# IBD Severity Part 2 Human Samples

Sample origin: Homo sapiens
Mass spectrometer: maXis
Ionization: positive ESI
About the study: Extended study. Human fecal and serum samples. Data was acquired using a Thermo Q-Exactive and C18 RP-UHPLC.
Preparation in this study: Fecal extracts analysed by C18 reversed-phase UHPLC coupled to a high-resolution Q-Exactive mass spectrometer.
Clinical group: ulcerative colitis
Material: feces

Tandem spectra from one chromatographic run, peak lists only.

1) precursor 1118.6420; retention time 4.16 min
strong (>30%): 1118.628 531.258 532.261
medium (5-30%): 694.318 588.378 972.560 871.511 793.386 695.324 533.258
weak (<5%): 560.376 589.382 489.318 973.551 685.421

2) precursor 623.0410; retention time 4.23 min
strong (>30%): 540.005 477.990 558.015
medium (5-30%): 475.994 393.971 455.987 541.006 415.971 331.954 413.976 351.961 457.983
weak (<5%): 290.930 559.019 478.983

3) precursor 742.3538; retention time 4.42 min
strong (>30%): 742.344
medium (5-30%): 494.194 273.158 495.210 452.182 545.252 644.013 617.269 740.337
weak (<5%): 282.089 535.754 740.831 655.658

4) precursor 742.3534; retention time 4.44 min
strong (>30%): 742.347 494.192
medium (5-30%): 495.201 618.266 452.180 273.162 617.269 545.244 724.334 622.022 141.062
weak (<5%): 740.329 424.184 113.057 377.193

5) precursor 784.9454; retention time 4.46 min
strong (>30%): 326.244 227.176 425.315 784.936 588.377
medium (5-30%): 489.304 199.180 589.381 560.383 362.205 228.179 475.292 426.316 327.245 397.320 281.221 572.779 376.221 491.242 199.140 86.095 447.298 312.232 698.367 672.346 573.269 491.764 699.360 313.150 590.381 685.448 671.841 561.381 702.393 263.143 492.248

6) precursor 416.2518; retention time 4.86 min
strong (>30%): 242.120 288.126 224.111
medium (5-30%): 243.126 270.117 216.104 184.113 119.086 93.069 132.011 289.127
weak (<5%): 225.115 88.022 131.084

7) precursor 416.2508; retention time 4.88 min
strong (>30%): 230.121 184.116 242.120
medium (5-30%): 231.124 288.126 224.110 243.124 158.098 186.111 185.121 414.333 216.104 225.113 141.072 196.116 270.113 109.100 132.013
weak (<5%): 232.118 170.101 145.098 149.095 81.068 95.085 202.092 289.126 244.119 187.081

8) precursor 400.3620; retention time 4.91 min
strong (>30%): 400.356
medium (5-30%): 398.339
weak (<5%): 115.958 98.094 119.082

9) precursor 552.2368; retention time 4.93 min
strong (>30%): 413.235 89.059 133.085 493.193 431.247 395.226 511.205 529.215 102.067
medium (5-30%): 414.239 73.029 449.257 512.205 124.079 177.111 87.043 494.201 396.230 80.053 432.251 411.223 166.091 58.041 146.094 73.064 393.210 447.234 530.213 531.215 215.181 95.083 547.230 450.263 175.149 415.244 429.230

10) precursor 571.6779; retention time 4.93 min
strong (>30%): 89.059 133.086 177.112 124.080 80.053 73.028
medium (5-30%): 102.067 166.089 144.076 146.093 87.043 188.102 164.918 210.118 569.316 137.061 493.192 221.138 525.280 73.064 131.063 533.186 134.089 551.205 419.230 111.073 511.198 58.040 174.068 178.115 117.090 175.094 331.177
weak (<5%): 243.121 393.211 155.099

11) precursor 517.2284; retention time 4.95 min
strong (>30%): 142.938
medium (5-30%): 517.224 124.081 139.051 146.094 87.045 152.058 89.056 166.093 177.112 133.091 219.111 218.101 221.136 251.075 481.263 179.110 233.068 174.075 188.105 395.261 419.251

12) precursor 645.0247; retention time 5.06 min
strong (>30%): 133.083 177.112 89.059 102.066 144.077 166.092 585.235 155.096 226.950 210.123 221.116
medium (5-30%): 548.302

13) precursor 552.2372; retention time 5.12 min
strong (>30%): 493.194 395.226 413.235 511.203 431.247 414.239 529.215
medium (5-30%): 512.211 494.197 396.230 432.255 163.146 175.149 449.251 161.131 530.215 323.147 513.204 331.053 154.932 347.043 397.236 95.087 429.125 495.207
weak (<5%): 319.160 81.070 272.994 318.037 107.082 221.119 136.920 333.025 399.121 121.103 159.118

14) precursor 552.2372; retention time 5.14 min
strong (>30%): 413.237 395.224 493.193 511.202 431.250
medium (5-30%): 396.228 529.212 414.242 494.200 512.207 201.164 432.242 513.205 449.257 149.133
weak (<5%): 450.258 215.178 495.210 530.215 95.086 133.098 254.990 415.247 531.221 349.062 163.149 81.069 272.989 436.247

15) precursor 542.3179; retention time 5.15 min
strong (>30%): 335.237 353.247 317.230 336.237 227.142
medium (5-30%): 236.091 506.287 337.246 185.132 253.160 235.147 209.136 192.065 524.298 228.149 223.150 199.147 354.246 145.099 318.230 372.254 510.091 507.298 175.145 225.130 489.282 279.177 293.188 136.039 261.161 218.082 338.255 154.048 249.165 175.108 488.280

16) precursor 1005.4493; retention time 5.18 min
strong (>30%): 631.151 632.155
medium (5-30%): 633.150 397.280 141.053 637.171 886.482 649.153 528.301 155.068 887.497
weak (<5%): 517.215 634.159 519.249 988.747

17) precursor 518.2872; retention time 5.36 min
strong (>30%): 467.267 431.247 449.257 413.238
medium (5-30%): 468.271 395.227 450.269 432.248 469.268 414.243 415.245 131.082 396.228
weak (<5%): 515.368 391.215 478.256 295.157 434.259 221.156 451.266 485.271 509.313 121.056 464.293

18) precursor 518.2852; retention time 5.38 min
strong (>30%): 467.267 449.257 431.247 413.236 432.251
medium (5-30%): 468.266 395.224 414.245 450.263 396.226 433.247 493.317 255.213 414.218 451.280 471.263 509.317 312.904 201.168 475.336 298.139 348.908 181.040 503.305

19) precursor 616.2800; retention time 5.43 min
strong (>30%): 413.236 493.194 395.224 511.205 540.009 431.247
medium (5-30%): 154.933 190.953 136.922 177.947 213.969 161.131 414.240 494.199 396.228 172.943 195.957 135.116 495.195 163.149 208.965 512.203 175.147 555.266 582.271 397.223 331.158 477.995 558.021 233.121 455.978 393.965 413.174 295.120 518.660 335.056

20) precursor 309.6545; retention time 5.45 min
strong (>30%): 292.141 107.085 265.127 274.131 159.115 145.101 133.098 213.164 283.135 157.102 228.025 190.020
medium (5-30%): 91.055 280.089 147.116 109.100 185.131 165.039 156.074 117.069 192.102 84.959 286.783 301.145 227.185 254.202 292.322

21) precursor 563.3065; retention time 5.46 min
strong (>30%): 490.295
medium (5-30%): 491.298 508.307 337.252 548.295 561.280 509.309 544.323 526.317 546.261 492.298 355.266 338.260 545.281
weak (<5%): 540.265 510.306 536.780 213.155 309.254 107.084 527.295 521.278 201.167 506.242 527.335 541.289 194.047 209.130

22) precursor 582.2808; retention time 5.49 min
strong (>30%): 582.277 343.128 251.118 495.200 568.232
medium (5-30%): 553.208 344.132 539.274 564.263 496.208 538.277 546.258 142.938 520.276 509.215 521.269 395.225 569.234 565.255 283.111 555.249 413.237 557.214 252.121 465.255 190.955 402.175 536.275 554.210 558.009 415.247 136.921 502.264 537.269 562.240 155.068

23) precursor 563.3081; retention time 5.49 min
strong (>30%): 561.280
medium (5-30%): 490.291 540.267 465.248 526.321 218.200 521.313 135.007 413.260 338.260 142.938 548.293

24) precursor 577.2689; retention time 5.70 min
strong (>30%): 513.220 495.209 415.251
medium (5-30%): 514.220 397.242 433.259 496.212 416.257 531.231 398.243 497.215 434.268 272.995 515.216 349.060 451.273 154.930
weak (<5%): 413.130 331.060 435.259 403.107 417.259 532.237 557.173 305.141

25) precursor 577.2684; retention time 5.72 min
strong (>30%): 495.208 513.217 415.252 514.218 397.242 433.263 496.210
medium (5-30%): 416.253 531.227 434.266 497.214 251.099 413.130 515.219 451.270 349.063 331.057 269.105 154.930
weak (<5%): 435.266 532.232 453.114 254.985 478.225 95.080 192.960 516.244 498.204 517.193 536.228 515.183 280.998 385.106 472.273

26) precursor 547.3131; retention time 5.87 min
strong (>30%): 532.299
medium (5-30%): 492.307 472.269 520.291 348.187 529.799 545.285 269.189 388.054 530.312 141.089

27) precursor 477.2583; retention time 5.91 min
strong (>30%): 431.245 449.257 450.259
medium (5-30%): 467.266 413.230 395.227 432.250 414.245 433.248 469.271 396.235 451.264 413.172

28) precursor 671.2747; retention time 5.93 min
strong (>30%): 648.252 630.238
medium (5-30%): 649.253 631.246 650.259 655.303 532.275 550.291 632.240 643.276 625.265 651.250 667.270
weak (<5%): 666.258 416.196

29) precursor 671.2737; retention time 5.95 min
strong (>30%): 648.251 630.241 649.254
medium (5-30%): 666.250 631.247 551.287 667.251 532.272 568.297 643.295 550.284 650.251 655.306 644.296 113.060
weak (<5%): 323.286 568.016 99.988 569.297 247.088 592.277

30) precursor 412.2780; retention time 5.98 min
strong (>30%): 357.279
medium (5-30%): 358.278 175.147 339.268 229.192 149.131 247.170 321.267 275.200 395.220 215.179
weak (<5%): 207.135 209.159 147.115 189.128 161.131 193.126 195.138 135.115 225.162 217.200 243.211 189.165 261.183 221.156 262.193 301.219 322.258 412.280

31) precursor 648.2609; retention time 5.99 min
strong (>30%): 646.714
medium (5-30%): 644.721 357.282 627.892 646.406 641.393 195.135 449.257 600.383

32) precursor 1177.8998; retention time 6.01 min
strong (>30%): 785.593 357.279 786.600 375.288
medium (5-30%): 358.282 787.596 376.293 393.299 783.575 767.592 155.069 784.581
weak (<5%): 768.587 359.284 394.300 373.275 173.080

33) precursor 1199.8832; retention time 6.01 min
strong (>30%): 807.573 415.282 808.578 413.266
medium (5-30%): 416.286 155.070 809.582 414.271 433.292 805.559 806.560 808.338 191.091
weak (<5%): 381.175

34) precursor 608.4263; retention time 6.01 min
strong (>30%): 357.280
medium (5-30%): 358.282 410.259 411.265 402.258 449.256 447.248 412.271 339.269 402.763 411.766 359.282 403.267 355.264 412.771
weak (<5%): 579.207 261.185 410.767 492.316 429.227 608.418 450.252

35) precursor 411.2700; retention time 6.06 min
strong (>30%): 357.281 397.309 355.264 367.239
medium (5-30%): 358.285 163.112 275.197 333.159 199.146 337.251 352.096 338.255 359.287 328.709

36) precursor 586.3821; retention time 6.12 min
strong (>30%): 532.345 278.138 533.348 379.299 145.101 530.321
medium (5-30%): 253.194 267.210 213.164 377.285 281.227 227.181 255.210 159.118 534.348 146.103 361.290 550.351 269.189 239.181 551.362 450.263 531.325 171.117 242.199 133.102 154.051 241.199 201.165 197.137 260.131 395.290 583.280 321.254 149.132 232.093

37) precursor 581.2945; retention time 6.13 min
strong (>30%): 142.938
medium (5-30%): 530.324 145.104 281.222 278.140 377.284 241.195 539.268 532.338 189.161 169.103 253.194 557.283 558.279 159.118 191.180 531.327 395.291 581.291 550.347 287.208
weak (<5%): 175.158 321.261 226.969 448.239 542.089 135.115 530.256 119.082 155.067 225.162 307.203

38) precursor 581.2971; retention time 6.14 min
strong (>30%): 142.938
medium (5-30%): 557.283 532.340 539.269 530.329 253.200 541.277 379.295 564.265 558.289 377.283 278.141 322.167 135.117 183.116 296.245 368.192
weak (<5%): 157.099 461.342 372.946 349.288 276.129 559.290 581.294

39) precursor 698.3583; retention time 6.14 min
strong (>30%): 575.271 593.281 177.950 195.960 576.273 531.282 213.968
medium (5-30%): 549.297 154.930 577.270 136.921 190.951 218.976 533.283 172.941 495.307 567.304 594.287 345.098 231.981 377.135 595.289 550.291 611.279 222.882 203.180 477.302 164.920 532.290 179.944 194.925 359.122
weak (<5%): 636.331

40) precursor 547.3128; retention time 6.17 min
strong (>30%): 492.310 493.315 532.303
medium (5-30%): 520.291 339.269 520.793 529.294 529.797 521.289 538.301 533.305 538.797 530.301 510.327 236.092 494.317 547.308 330.167
weak (<5%): 321.259 539.297 528.334 161.131 340.270 461.775 530.261
